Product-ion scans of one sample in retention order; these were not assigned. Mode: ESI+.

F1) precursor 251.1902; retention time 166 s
84.0408 7
84.0787 75
85.0837 15
86.0943 17
96.0409 24
98.0589 8
107.0440 7
112.0824 19
114.0515 9
114.0809 7
120.0807 11
126.1245 7
129.1001 100
130.0950 16
132.1029 7
133.0606 7
138.0625 19
139.0491 6
140.0006 7
143.0797 9
147.1135 7
151.0164 7
153.0614 8
155.0749 11
170.0575 8
175.1188 22
176.0186 7
180.0700 8
180.1343 10
185.1016 11
193.1338 7
196.1169 8
207.1225 7
224.1228 7
238.1546 7
241.1256 43

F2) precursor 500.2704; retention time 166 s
101.0720 15
110.0707 25
129.0993 99
132.1012 24
139.0900 14
159.0788 16
167.0816 15
173.0889 21
184.0633 16
185.1238 14
187.0683 15
195.0909 16
196.1091 17
197.1285 28
200.1024 14
209.0906 15
215.1358 16
222.1224 31
225.1269 16
226.1247 14
240.1318 72
241.1358 16
243.1305 36
244.1416 17
268.1290 19
286.1447 36
287.1407 25
323.1703 19
341.1847 18
345.1887 22
351.1627 20
369.1743 100
370.1757 20
399.2355 20
446.2383 16
500.2691 49

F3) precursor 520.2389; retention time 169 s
84.0789 19
98.0627 10
102.0507 11
110.0697 11
120.0789 100
129.1013 63
130.0812 35
141.1057 10
147.1115 69
157.0602 10
167.0756 11
171.0751 17
173.0523 15
173.0827 10
175.0818 12
181.0519 14
196.0572 12
201.1215 13
214.1663 10
217.0845 10
229.1203 13
243.1358 40
244.1362 13
276.1661 17
284.1229 11
294.1821 53
295.1791 15
316.1318 10
330.6564 11
333.6662 10
340.1615 9
355.2023 13
401.1681 20
407.6812 10
423.7377 11
520.2390 100

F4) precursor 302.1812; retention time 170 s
84.0412 10
84.0803 34
91.0516 20
93.0416 22
107.0460 19
112.0872 14
113.0730 12
118.0813 11
119.0435 10
122.0691 10
129.1019 40
136.0745 100
146.0546 14
155.1138 14
157.0710 13
165.0525 19
174.1345 16
179.1264 9
188.1169 10
189.1320 13
195.0794 13
201.1223 11
208.1097 17
209.0875 12
209.1243 18
226.1189 19
240.1388 12
252.1692 10
265.8366 12
271.1790 13
284.1557 12

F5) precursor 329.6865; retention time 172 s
110.0692 16
114.1086 8
120.0789 51
126.0562 10
127.0976 8
128.1052 9
129.1006 10
136.0838 8
137.0811 9
147.1122 25
149.0580 9
152.0991 7
156.0750 12
172.1074 11
181.0974 10
183.1073 10
183.1430 8
194.1081 8
201.1253 18
208.1080 17
209.0981 12
215.1416 76
216.1360 13
218.1269 8
226.1185 15
226.1505 15
229.1535 31
231.1549 7
232.1179 12
240.1441 54
251.1069 8
253.0985 8
257.0875 8
259.1516 8
268.1398 100
269.1400 16

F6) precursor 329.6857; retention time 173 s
84.0767 8
110.0692 10
112.0840 13
115.0851 8
116.0704 5
116.0878 5
120.0788 17
129.0999 6
135.0975 5
136.0768 4
147.1131 5
165.0519 6
173.1232 5
187.0701 5
193.1060 5
193.7657 4
194.1095 4
197.1270 8
201.1220 9
208.1092 8
211.1417 4
215.1394 17
221.0864 5
226.1154 6
227.1482 4
229.1563 4
240.1442 22
241.1481 8
244.1666 13
251.1122 5
251.1498 4
265.0960 4
268.1392 100
269.1436 16
272.1411 4
329.6868 9

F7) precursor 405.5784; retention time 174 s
84.0752 12
86.0948 17
110.0696 21
115.0833 12
129.1006 100
130.1028 12
132.0968 10
136.0730 13
143.1150 9
157.0977 10
157.1289 11
166.0849 10
187.1050 36
195.1141 9
197.0961 12
197.1295 10
197.1623 16
199.1074 13
201.1225 11
201.1364 12
213.1301 9
223.1514 17
225.1051 10
226.1178 14
227.1007 11
230.1488 24
237.1339 28
240.1296 54
266.1569 13
272.1371 11
338.2435 11
355.2626 10
358.1822 18
366.1738 9
386.1760 46
395.2115 26

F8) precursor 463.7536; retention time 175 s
86.0938 7
110.0670 13
129.1007 11
131.0809 7
132.0997 8
141.0614 9
155.1153 8
159.0755 14
159.1101 9
183.0747 9
186.1236 9
187.0984 10
187.1484 13
201.1241 8
203.1012 10
212.1102 7
214.1945 8
215.1375 100
216.1391 19
217.0830 8
221.1030 12
228.0956 11
229.1497 9
237.1184 9
240.1283 9
243.1390 9
262.0756 6
263.1483 8
264.1417 6
297.1642 8
298.1451 9
301.1396 7
340.1590 10
345.1689 9
357.1842 7
405.1349 12

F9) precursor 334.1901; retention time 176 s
84.0443 18
84.0777 22
86.0943 20
102.0514 17
110.0677 29
120.0786 32
129.1004 47
132.0790 16
136.0727 21
146.0583 21
147.1101 16
150.0611 18
156.0960 16
159.0883 25
166.0616 19
167.0906 19
173.1241 37
176.1076 17
185.0492 20
188.0679 59
195.0857 14
198.1339 13
201.1307 14
205.0939 25
211.1142 16
214.1340 14
221.1006 25
229.1531 14
237.1296 14
239.1126 100
240.1434 24
258.1522 15
268.1771 19
285.2007 52
322.1550 22
323.1441 17

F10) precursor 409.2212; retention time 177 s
84.0446 13
86.0931 14
104.0513 11
110.0722 15
129.0988 62
131.9915 12
132.1010 22
143.1148 26
145.0973 12
159.0907 24
165.0532 18
181.1006 17
182.0776 11
183.1129 16
195.0815 16
195.1096 14
201.1218 100
209.1006 20
213.0282 12
213.0941 13
215.0445 17
215.1380 12
227.1010 18
229.1187 11
229.1519 41
233.0458 12
235.1203 11
240.1354 10
251.1096 14
258.1438 13
327.1304 14
340.1616 12
357.2047 11
357.2458 15
358.1755 16
386.1745 38

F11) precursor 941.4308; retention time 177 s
86.0965 7
256.1269 20
273.1543 100
274.1600 10
275.1697 8
288.1899 6
345.1084 9
387.2360 8
416.2009 6
442.1844 6
447.1800 6
495.1996 6
541.2017 6
556.1969 28
571.8486 7
580.3102 6
589.7433 6
597.3505 6
614.9809 6
635.7510 7
641.2914 8
648.2166 7
651.2586 6
652.2654 6
668.8298 6
669.2830 56
670.2880 17
671.2747 8
751.3082 7
777.8896 7
800.3500 7
818.7932 6
854.2808 6
894.3004 6
898.4286 13
941.4284 61

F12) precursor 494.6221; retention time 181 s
86.0944 91
101.0683 39
120.0785 83
129.1007 33
132.1089 28
136.0736 62
153.1088 27
169.0974 48
182.0862 29
183.1507 36
187.1426 71
195.0807 30
197.1259 30
201.1221 29
203.1036 28
209.0938 27
215.0999 37
215.1378 100
217.0757 27
229.1183 44
229.1499 28
231.0946 61
235.1054 27
243.1336 27
253.1201 43
264.1390 32
277.1151 38
325.1893 40
365.1938 32
386.1779 34
396.2270 37
399.2290 41
456.2869 64
482.7783 29
484.2597 33
492.2507 28

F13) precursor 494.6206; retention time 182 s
110.0683 30
129.1012 45
142.1184 15
187.1442 21
197.1294 18
201.1244 23
203.0988 23
212.1373 18
213.0921 16
215.1020 28
215.1385 22
217.1144 17
226.1546 13
230.0815 14
230.1174 16
230.1497 34
233.0932 15
242.1447 14
243.1355 16
251.1062 16
263.1398 16
270.1396 15
281.1470 18
325.1859 16
326.1673 16
326.1941 14
337.1979 13
359.2343 16
366.1981 15
386.1751 30
399.2183 18
439.2608 31
456.2903 100
457.2931 25
471.2651 36
492.2419 16

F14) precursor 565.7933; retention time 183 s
87.0560 12
110.0704 12
120.0800 12
129.0991 11
156.0729 23
165.0604 11
172.1086 16
187.1045 14
187.1414 12
209.0895 15
215.1366 11
226.1243 12
229.1521 20
230.1184 16
239.1111 23
243.1331 11
245.1213 13
267.1324 12
278.1498 14
279.1329 20
283.1394 11
306.1478 16
330.1733 13
403.2425 11
453.2091 12
459.1924 12
486.2326 12
497.9319 11
499.2620 12
500.2377 12
500.2632 14
534.2076 13
557.2844 16
559.2967 17
560.5165 13
565.7908 100

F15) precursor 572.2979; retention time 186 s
116.0675 29
129.1013 62
132.1036 31
185.1642 27
187.1072 48
201.1264 34
203.1001 54
215.1388 37
227.1204 35
229.1220 29
229.1516 79
231.0962 100
243.1371 48
245.0725 31
258.1193 27
296.1599 27
313.1879 30
327.1591 27
337.6902 30
343.1896 27
354.1774 28
416.1944 31
424.2256 30
431.2147 27
448.7373 26
452.2327 50
457.2354 35
464.7205 57
465.2268 42
490.2924 40
499.2559 27
507.2712 32
507.7674 36
522.2659 47
525.2558 28
543.2726 43

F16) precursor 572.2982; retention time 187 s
84.0819 24
129.1016 37
185.0902 22
187.1075 69
197.1259 28
199.1098 24
203.1032 76
215.1364 40
219.1348 21
229.1156 22
229.1510 28
231.0963 62
243.1359 23
245.0720 24
255.1122 20
263.1044 21
274.1344 23
313.1872 23
326.1656 21
339.1542 24
343.1956 30
416.1956 78
442.2252 60
443.2274 37
447.2297 29
456.2035 45
456.2476 22
464.7184 100
465.2129 34
490.2832 31
507.2657 22
512.2549 23
522.2641 21
543.2879 33
569.3254 36
570.3410 24

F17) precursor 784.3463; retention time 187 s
138.0574 9
184.1048 18
203.1056 9
203.1363 15
204.0824 11
212.1023 17
213.1062 10
229.1559 24
244.0915 12
280.1665 13
325.1889 38
345.1064 12
346.0997 10
439.2233 11
440.2591 14
441.2501 10
442.1511 16
452.1370 10
469.1826 10
523.1875 13
528.1967 11
537.2317 10
539.1631 19
556.1967 33
557.1956 21
652.2428 22
653.2711 14
669.2866 100
670.2907 19
671.2829 11
672.8666 10
676.1155 10
684.5470 11
767.3309 12
782.4398 12
784.3439 22

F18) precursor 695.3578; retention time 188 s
113.0698 5
116.0709 9
187.1062 11
215.1353 21
216.1495 6
226.1234 6
227.1055 6
229.1190 5
272.1206 12
330.1741 5
383.2284 14
386.2015 6
417.1880 6
428.2075 8
437.1909 8
481.2095 17
485.2670 5
514.2773 6
563.2541 5
576.7435 7
579.7234 6
588.2888 5
596.3563 5
616.8803 5
619.8307 5
621.2898 6
662.2912 7
681.2605 6
683.8507 5
691.8057 8
692.0219 5
692.3203 5
692.8573 6
693.2754 10
693.3692 9
695.3600 100

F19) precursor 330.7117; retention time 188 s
84.0760 27
85.0829 19
86.0943 57
110.0705 51
112.0845 56
115.0838 50
120.0775 80
127.0515 18
129.0990 100
130.0837 22
136.0741 56
140.0779 20
148.1011 18
149.0581 23
156.1213 18
157.1061 62
173.1251 21
174.1341 40
175.0849 20
175.1165 24
191.1362 20
201.1221 17
207.1537 28
208.1449 27
226.1575 23
229.1564 24
234.1741 35
240.1451 17
263.1381 45
264.1425 22
267.1901 20
268.1781 34
272.1445 21
284.2200 21
285.2040 94
293.1507 18

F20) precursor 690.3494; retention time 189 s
110.0700 19
157.1306 13
167.0850 19
169.0948 21
181.0956 12
185.0887 43
185.1263 17
189.0830 16
197.0922 13
201.1280 20
203.1101 13
211.1500 16
229.1188 15
229.1495 12
233.0941 15
242.1082 13
251.1006 33
256.1683 15
257.1502 16
268.1299 14
286.1433 13
312.1441 15
338.1339 13
339.1710 14
357.1737 22
372.1521 15
387.2224 27
389.2216 14
399.1666 21
435.1936 100
436.1938 22
506.2320 18
543.2595 15
672.3000 20
688.3750 19
690.3405 24

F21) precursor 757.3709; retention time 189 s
129.0707 9
146.0590 8
197.1294 10
215.1488 9
243.1340 13
270.0725 8
287.1316 20
294.1424 8
299.1823 8
303.1657 11
319.1352 9
333.0817 8
356.2280 14
397.1940 9
398.1704 19
399.1653 19
416.1738 8
429.1865 9
431.1212 9
480.2258 9
496.1747 10
497.2420 16
512.2438 10
515.2437 100
516.2406 11
517.2493 18
560.2504 8
615.3168 9
639.7499 10
641.3599 10
647.9423 11
670.6694 9
717.3846 11
732.9611 10
755.3564 8
757.3669 42

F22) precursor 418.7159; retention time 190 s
110.0673 19
120.0768 21
127.0847 16
129.1026 28
130.0606 10
136.0740 13
142.1237 13
143.1117 10
157.1321 13
159.0909 14
160.0787 10
166.0839 16
171.1077 15
173.1277 22
182.0783 14
183.1117 22
187.1417 100
197.1283 16
201.1229 18
211.0660 10
211.1412 10
215.1349 52
223.1573 10
258.1530 14
269.1198 14
283.1122 13
284.1214 14
285.1540 10
288.1317 9
306.1540 10
310.1401 12
322.1864 20
338.1740 9
357.2231 9
397.2099 11
413.1696 14

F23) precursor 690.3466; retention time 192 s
129.1025 19
150.0585 20
157.0937 9
157.1290 12
173.0911 10
185.0946 26
185.1254 45
186.0901 10
201.1230 15
215.1438 14
233.0936 10
251.1030 47
268.1256 14
268.1595 12
272.1157 9
275.1754 9
286.1387 16
300.1481 10
310.1706 17
338.1346 28
339.1677 10
369.2157 11
387.2177 41
399.1695 19
422.2326 11
435.1902 100
436.1908 22
437.1848 10
452.2440 12
458.2270 10
472.2772 13
506.2238 22
670.3903 12
672.3052 13
688.8289 11
690.3536 28

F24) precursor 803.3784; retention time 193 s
185.0919 14
217.1150 8
224.1007 10
298.1815 9
311.1338 16
329.1800 9
355.1940 13
371.1167 9
396.2224 9
399.1556 10
408.1570 11
414.2363 8
415.2552 41
416.2543 24
424.2196 42
425.2310 15
472.2733 21
538.1827 11
555.2034 22
560.3038 10
565.7312 9
573.2075 26
574.2252 11
583.2264 10
640.2993 12
650.2840 14
658.3021 10
668.2848 100
669.2903 27
685.3947 9
686.3074 37
687.3045 19
688.3016 10
785.3802 10
801.3909 11
803.3802 71

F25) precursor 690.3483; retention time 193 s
86.0957 8
141.0992 11
150.0556 8
185.0909 18
185.1266 12
187.1394 10
189.0857 11
201.1201 7
215.1383 12
229.1539 9
233.0989 18
244.0879 7
251.1059 25
256.1320 10
256.1594 10
263.1367 9
268.1331 9
269.1178 9
286.1398 16
310.1753 8
320.1245 10
324.1583 8
338.1340 18
387.2208 20
417.1786 17
422.1766 7
435.1872 100
436.1903 31
474.2503 10
506.2393 17
523.2891 7
541.2854 8
571.2995 7
672.2864 8
688.3647 14
690.3423 23

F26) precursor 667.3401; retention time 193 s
110.0697 4
126.0557 4
129.1000 4
136.0726 6
166.0811 4
197.1281 4
201.1202 5
215.0909 4
215.1378 6
227.1257 4
229.1498 6
230.1127 100
231.1143 4
251.1468 4
252.1432 6
263.1360 4
277.1250 4
297.1549 33
298.1239 4
298.1633 4
325.1490 35
326.1494 11
328.1064 5
343.1979 9
347.2572 4
360.1927 6
382.2402 4
422.1998 4
438.2273 13
440.2305 4
452.9905 4
453.2907 4
470.1981 5
552.7645 4
554.2923 4
664.3265 6

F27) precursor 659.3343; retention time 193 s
110.0711 11
129.1016 29
138.0542 14
173.0896 11
185.0531 16
189.1272 9
197.1259 9
201.1204 10
212.0592 19
213.0466 18
214.1669 8
215.1371 26
217.0821 13
217.1140 12
218.1109 9
227.1006 15
230.0766 100
235.1110 11
244.1323 11
245.1140 27
273.1516 12
284.1235 14
298.1452 18
299.1708 53
300.1574 14
302.1325 18
303.1352 9
315.1666 11
317.1800 31
343.1556 29
354.1749 12
368.1217 8
423.2332 10
459.2462 8
471.2070 9
557.2687 8

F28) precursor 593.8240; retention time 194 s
102.0515 19
129.1014 29
173.1258 17
183.1180 15
201.1233 32
211.1082 28
215.0978 16
215.1434 16
217.0921 17
229.1167 100
229.1524 17
247.1273 32
263.1341 30
326.1343 30
344.1462 23
357.1757 19
370.2397 17
397.1981 18
397.7283 24
406.2459 23
406.7391 18
461.7560 17
462.2568 27
482.2545 17
483.3320 24
518.2650 18
521.2933 19
526.7659 17
535.2845 30
535.7888 28
536.2845 31
590.2988 23
591.2973 21
591.8030 17
592.2584 20
593.8203 93

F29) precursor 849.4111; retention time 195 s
138.0543 4
203.1030 4
213.0323 4
229.1535 6
230.1151 8
242.1514 5
304.1236 6
314.1646 4
330.2109 6
348.1724 7
348.1974 5
349.1666 5
371.2198 4
379.1739 4
413.1680 6
497.2701 6
502.2451 21
503.1804 5
503.2707 4
545.2277 4
560.2466 8
561.2439 7
626.2818 4
641.3274 4
643.3200 5
644.2859 4
661.2998 5
683.6564 5
683.8673 4
730.3850 4
794.1099 4
807.9958 4
835.4070 4
840.8942 4
846.4455 4
849.4131 100

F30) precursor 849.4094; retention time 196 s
110.0697 10
137.0746 2
187.1089 3
229.1487 2
230.1269 3
235.1091 5
243.1118 2
245.1865 2
314.1680 5
343.1934 2
348.1688 18
349.1677 3
400.1910 2
402.1512 3
445.2177 4
464.2402 3
502.2492 24
503.2510 5
560.2427 6
561.2548 4
572.2740 2
597.7727 2
608.7360 2
661.2991 6
662.2867 5
718.3068 3
719.3083 2
750.6692 3
808.0028 5
831.3937 5
845.3866 2
846.3742 3
846.4241 2
847.3167 3
847.4709 3
849.4067 100

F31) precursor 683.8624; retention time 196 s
101.0688 4
120.0764 6
129.1019 10
183.1512 6
187.1433 8
199.1811 5
215.1353 6
229.1487 6
314.1683 5
315.1562 5
355.1867 4
385.2162 4
458.2662 6
459.7826 5
464.2156 4
472.2407 5
483.2347 9
494.1816 4
546.2739 5
555.2619 4
557.2906 4
583.7432 4
601.2099 6
617.2350 4
650.3827 4
656.3544 5
667.3611 4
674.3733 14
674.4391 5
675.3645 7
681.3137 4
681.6075 6
681.8364 7
682.0308 4
682.3224 13
683.8649 100

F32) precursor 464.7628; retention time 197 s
86.0936 23
102.0540 42
110.0685 37
120.0782 100
129.0998 70
130.0458 30
132.1010 26
136.0730 22
141.0649 19
141.1004 23
143.1184 29
159.0897 20
166.0844 78
169.0589 39
173.0889 27
187.0688 26
188.0704 25
189.1228 58
201.0877 20
201.1249 34
216.1087 30
225.1241 21
226.1200 22
227.1031 23
229.1533 22
244.0918 45
249.1211 19
263.1361 34
270.1078 34
279.1296 34
298.1010 29
299.1698 34
368.1891 21
369.2000 20
390.6914 20
424.2330 19

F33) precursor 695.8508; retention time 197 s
136.0745 18
215.1393 22
216.1029 11
226.1240 13
229.1551 19
230.1104 13
244.0897 67
245.0919 11
357.1765 43
358.1750 30
362.1815 10
400.2206 19
420.2277 10
438.2388 12
449.2032 10
486.2631 12
497.2375 24
514.2595 22
529.2719 10
564.2470 11
579.2857 10
596.2928 17
613.3300 30
656.0227 10
667.3521 13
674.3472 34
675.3431 18
684.3750 18
685.3644 12
687.3245 12
688.3227 11
693.8119 14
695.8485 100

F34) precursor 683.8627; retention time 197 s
110.0677 3
118.0895 4
129.1020 6
136.0737 3
166.0834 4
215.1381 5
229.1161 3
229.1543 17
231.0999 3
233.1468 4
243.1249 3
286.1722 6
360.1414 3
421.1921 4
457.2267 3
465.2400 3
467.2038 3
470.2908 3
483.2264 7
497.2459 3
543.2770 3
551.8016 3
553.1974 3
567.7878 4
618.8245 5
627.3204 5
652.3856 3
652.8585 3
658.3874 3
662.3340 4
674.3857 8
674.8430 4
675.3833 4
676.3765 3
682.3302 11
683.8629 100

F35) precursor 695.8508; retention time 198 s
215.1370 24
216.0977 18
228.1696 13
243.1347 12
244.0898 100
245.0956 12
271.1781 15
352.1923 12
357.1742 75
358.1794 24
438.2369 15
470.2669 11
493.2086 14
497.2387 28
514.2612 43
529.2291 11
544.3034 10
549.2658 14
564.2353 11
567.2712 13
574.3171 13
596.3022 28
597.2921 15
613.3191 25
663.2961 15
667.3427 14
668.3431 12
674.3596 18
674.8384 17
675.3266 12
684.3691 36
687.3228 22
688.3395 12
693.6906 11
694.3327 13
695.8524 89

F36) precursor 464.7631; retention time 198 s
84.0799 18
86.0926 49
101.0676 30
110.0691 32
120.0784 67
129.0991 48
132.1006 47
136.0773 22
143.1190 72
166.0844 48
169.0585 40
171.1093 31
181.0599 18
183.1099 19
189.1213 100
199.1076 22
201.1221 34
211.1423 18
215.1374 38
216.0996 18
244.1673 25
249.1208 23
250.1309 18
254.1522 18
263.1370 35
279.1349 27
284.1619 64
292.6777 54
299.1696 28
300.1567 21
357.1758 18
358.1761 22
385.2111 25
399.2165 26
424.1406 19
428.2558 20

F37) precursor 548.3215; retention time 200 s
84.0425 14
86.0956 13
110.0702 15
129.1005 27
145.0928 18
187.0688 12
197.1278 22
199.1791 100
201.0884 13
201.1212 22
203.1058 21
215.1359 42
227.1748 43
229.1518 15
231.0993 26
243.1339 24
244.1669 35
245.1651 12
251.0988 12
263.1378 35
302.1320 33
325.1827 26
331.1811 12
358.2045 12
397.2114 12
413.2291 12
415.2161 13
426.2366 13
435.2381 18
482.7751 13
483.2710 14
539.3133 28
539.8135 23
540.2155 12
545.7277 12
546.3087 12

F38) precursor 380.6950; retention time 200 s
86.0918 13
103.0551 10
110.0698 18
120.0778 35
121.0858 8
122.0684 7
127.0881 13
129.1013 37
130.0853 13
136.0729 20
137.0793 8
142.0825 21
143.1152 9
155.1182 7
172.1060 8
173.1230 9
175.1232 8
186.0891 7
187.1060 100
188.1076 15
199.1773 9
201.1206 27
215.1338 7
217.0978 7
229.1158 11
230.1057 7
234.1182 7
237.1351 7
243.1233 8
257.0951 7
270.1940 13
273.1584 7
292.1694 7
297.1139 11
337.6787 7
345.6835 7

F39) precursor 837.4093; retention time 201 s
166.0855 13
172.0713 8
187.1450 10
209.0951 8
229.1538 10
244.0970 14
245.0727 8
301.1119 12
306.1422 8
384.1436 9
392.1776 7
415.1988 9
424.1443 9
441.1628 13
453.2247 7
458.2003 9
498.2307 15
514.2619 8
515.2557 18
525.2571 7
573.2873 13
606.2520 20
623.2715 11
624.2849 10
629.3219 16
654.3192 8
655.2972 12
672.3269 11
777.3965 9
794.4094 19
795.4084 9
803.3523 7
820.3793 30
821.3701 10
835.3850 8
837.4097 100

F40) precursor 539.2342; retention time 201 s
86.0941 9
102.0516 11
110.0792 9
120.0775 59
121.0844 11
129.0995 19
136.0732 100
143.1131 10
155.0784 11
159.0882 9
162.0870 9
171.1189 12
181.0612 18
197.1252 13
199.0685 14
211.1406 9
217.0786 19
226.1498 11
227.0685 10
228.1353 18
231.1121 15
243.1285 14
245.0725 38
249.1192 9
251.1027 23
279.0951 12
283.1699 17
284.1291 10
302.1386 11
313.1859 8
342.1734 11
362.1271 9
390.1340 9
408.1461 9
422.2017 8
435.9312 9

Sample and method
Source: Homo sapiens
Instrument: maXis
Clinical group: cystic fibrosis
Extract: ethyl acetate and methanol
Material: sputum
Method: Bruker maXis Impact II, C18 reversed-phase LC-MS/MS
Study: Longitudinal CF Sputum Samples
Keywords: Cystic Fibrosis
